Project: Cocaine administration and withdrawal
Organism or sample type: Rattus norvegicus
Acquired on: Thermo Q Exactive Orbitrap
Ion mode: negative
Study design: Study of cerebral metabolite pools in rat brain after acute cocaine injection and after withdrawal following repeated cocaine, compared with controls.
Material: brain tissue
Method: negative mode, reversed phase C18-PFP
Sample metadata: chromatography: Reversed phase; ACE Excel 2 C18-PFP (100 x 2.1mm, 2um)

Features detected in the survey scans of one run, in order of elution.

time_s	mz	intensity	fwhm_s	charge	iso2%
183	413.1	5.7e3	4	-	-
183	283.1	3.2e4	2	1	19
183	880.1	6.7e3	5	1	-
183	917.5	6.1e3	4	1	-
184	638.9	1.5e4	2	1	-
184	736.9	1.5e4	2	-	-
184	224.1	1.4e4	2	-	-
184	493.2	7.9e3	5	-	-
184	287.2	6.7e3	2	-	-
184	305.1	6.6e3	2	-	-
184	759.0	6.1e3	2	1	-
184	207.0	5.7e3	2	-	-
184	470.3	8.8e3	3	-	-
185	559.7	7.9e3	2	-	-
185	422.2	6.7e3	5	-	-
185	667.2	7.9e3	5	-	-
186	494.1	1.1e4	2	1	-
186	545.2	9.3e3	4	1	-
186	645.0	6.5e3	2	-	-
186	666.7	2.6e4	2	-	-
186	539.2	6.8e3	4	-	-
186	794.6	6.3e3	2	-	-
186	619.4	3.0e4	6	1	17
186	889.1	1.3e4	2	-	-
186	527.1	9.3e3	4	-	-
186	468.5	8.5e3	2	-	-
186	300.1	7.6e3	2	-	-
186	385.2	7.1e3	3	-	-
186	614.0	6.7e3	4	1	-
186	895.0	6.6e3	6	-	-
186	362.1	6.2e3	2	-	-
186	832.9	6.1e3	3	-	-
187	228.1	3.9e4	2	-	-
187	511.0	3.8e4	2	1	-
187	787.8	3.1e4	2	1	-
187	627.3	2.4e4	2	-	-
187	753.1	2.0e4	2	-	-
187	225.1	1.4e4	2	-	-
187	388.1	1.0e4	5	1	25
187	773.1	9.7e3	2	-	-
187	526.1	7.5e3	3	-	-
187	994.8	6.6e3	3	-	-
187	469.2	6.2e3	3	-	-
187	581.1	5.8e3	2	-	-
187	432.4	5.8e3	3	-	-
187	302.1	5.7e3	2	-	-
187	630.7	3.9e4	3	1	-
187	627.8	3.8e4	2	1	-
187	754.0	2.9e4	2	1	-
187	773.7	2.7e4	2	1	-
187	789.8	2.7e4	2	1	-
187	775.8	2.6e4	3	-	-
187	998.8	2.6e4	2	1	-
187	752.0	2.0e4	3	-	-
187	771.8	1.9e4	2	-	-
187	996.8	1.7e4	3	-	-
187	229.2	1.6e4	2	1	-
187	756.0	1.5e4	2	1	-
187	750.0	1.2e4	2	1	-
187	367.2	1.2e4	2	-	-
187	585.4	1.0e4	3	1	-
187	190.1	9.7e3	2	-	-
187	165.1	9.5e3	9	-	-
187	889.7	9.2e3	4	-	-
187	611.9	9.1e3	3	1	-
187	791.8	8.9e3	4	-	-
187	633.6	8.3e3	3	-	-
187	368.3	6.7e3	3	-	-
187	501.3	6.2e3	2	1	-
187	649.0	6.0e3	4	-	-
187	343.3	6.0e3	3	-	-
187	905.5	5.7e3	4	-	-
188	632.8	2.1e4	3	1	-
188	792.9	1.3e4	3	1	-
188	700.7	1.3e4	2	1	-
188	702.9	1.0e4	3	-	-
188	448.2	8.7e3	3	1	-
188	525.1	8.3e3	3	-	-
188	778.0	8.2e3	4	-	-
188	328.0	7.4e3	4	-	-
188	642.5	6.8e3	3	-	-
188	356.1	5.9e3	4	-	-
188	702.2	6.3e3	4	-	-
188	586.8	5.8e3	5	-	-
188	796.2	5.8e3	3	-	-
188	881.5	5.7e3	3	-	-
189	550.2	6.4e3	2	-	-
189	488.1	1.1e4	2	-	-
189	458.2	1.0e4	5	-	-
190	717.5	8.1e3	4	-	-
190	354.1	7.7e3	5	-	-
190	993.3	6.3e3	2	-	-
191	605.1	2.3e4	3	1	-
191	717.2	6.0e3	4	-	-
191	988.8	1.4e4	3	-	-
192	537.3	1.1e4	2	1	-
192	988.4	8.7e3	3	-	-
193	961.6	2.1e4	2	-	-
193	285.2	1.1e4	2	-	-
193	740.3	5.8e3	3	-	-
194	962.2	1.2e4	2	1	-
194	442.2	8.6e3	2	-	-
194	980.6	7.6e3	4	-	-
194	767.2	6.9e3	5	-	-
194	505.2	6.5e3	2	1	-
194	237.0	5.6e3	2	-	-
194	488.2	1.5e4	3	1	-
194	376.2	7.6e3	3	-	-
194	972.7	6.8e3	5	-	-
195	457.4	6.3e3	2	-	-
195	391.2	9.1e3	4	1	-
195	319.7	5.8e3	3	-	-
196	676.2	1.4e4	2	1	-
196	967.1	1.4e4	2	1	-
196	190.1	1.1e4	3	-	-
196	204.2	6.0e3	3	-	-
196	675.0	2.0e4	2	-	-
196	359.1	1.5e4	2	-	-
196	385.1	7.2e3	2	-	-
197	390.2	8.3e3	3	-	-
197	996.3	8.0e3	5	-	-
198	197.0	1.1e4	3	-	-
198	341.2	8.9e3	3	-	-
198	270.0	6.9e3	1	1	-
198	322.2	6.9e3	2	-	-
198	333.1	6.2e3	2	-	-
199	476.2	1.7e4	2	1	10
199	243.1	8.9e3	3	-	-
199	240.0	8.0e3	2	-	-
199	407.1	7.8e3	2	-	-
200	850.5	8.4e3	3	1	-
200	986.8	6.0e3	5	1	-
201	988.9	8.5e3	3	-	-
201	350.2	3.0e4	2	1	14
201	304.1	2.6e4	2	1	-
201	493.4	9.2e3	2	-	-
201	326.2	8.3e3	3	-	-
201	405.3	7.9e3	2	1	-
201	670.1	6.9e3	3	-	-
201	372.2	6.6e3	2	-	-
201	894.0	6.2e3	2	-	-
201	989.3	5.6e3	3	-	-
202	359.2	5.8e3	4	-	-
202	528.1	6.2e3	3	-	-
203	409.3	3.3e4	2	1	-
203	190.1	1.3e4	3	-	-
203	292.2	1.3e4	2	1	-
203	213.2	9.8e3	3	1	-
203	796.8	8.3e3	3	-	-
203	481.3	6.0e3	2	-	-
203	634.4	5.7e3	5	1	-
203	633.4	6.9e3	5	-	-
203	215.1	5.8e3	2	-	-
204	720.7	1.7e4	3	1	-
204	390.2	5.9e3	2	-	-
204	777.2	5.6e3	2	-	-
204	605.0	4.1e4	3	1	12
204	540.3	1.1e4	2	1	-
204	627.0	9.9e3	3	1	-
204	322.2	8.7e3	2	-	-
204	256.2	6.0e3	2	-	-
204	924.0	5.9e3	5	-	-
205	335.1	3.2e4	2	1	-
205	488.3	1.1e4	2	-	-
205	935.3	6.6e3	7	-	-
205	787.6	2.5e4	3	-	-
206	281.2	1.6e4	2	1	-
206	794.2	7.8e3	5	-	-
206	799.1	7.6e3	1	-	-
206	451.3	7.2e3	2	-	-
206	931.0	6.7e3	3	1	-
206	324.2	2.4e4	2	1	-
206	902.8	1.1e4	2	1	-
206	344.2	5.7e3	3	1	-
206	255.2	1.7e4	6	-	-
206	846.4	6.0e3	3	-	-
207	866.6	1.7e4	2	1	-
207	926.4	9.7e3	3	-	-
207	936.3	8.8e3	3	-	-
207	925.3	8.6e3	5	-	-
208	596.6	2.6e4	3	-	-
208	381.3	1.3e4	3	1	-
208	938.2	1.2e4	3	-	-
208	947.8	1.1e4	3	-	-
208	953.0	1.1e4	2	-	-
208	906.4	9.6e3	3	1	-
208	979.0	9.6e3	4	1	-
208	809.6	8.7e3	4	-	-
208	883.1	8.3e3	3	-	-
208	433.2	1.4e4	2	1	-
208	894.0	1.2e4	4	-	-
208	906.0	1.1e4	5	-	-
208	989.9	7.9e3	3	-	-
209	493.3	1.0e4	2	1	-
209	491.4	6.5e3	2	-	-
209	905.1	5.6e3	4	-	-
209	956.4	1.4e4	4	-	-
210	995.7	1.7e4	4	1	-
210	957.0	1.2e4	3	1	-
210	195.1	1.1e4	4	1	-
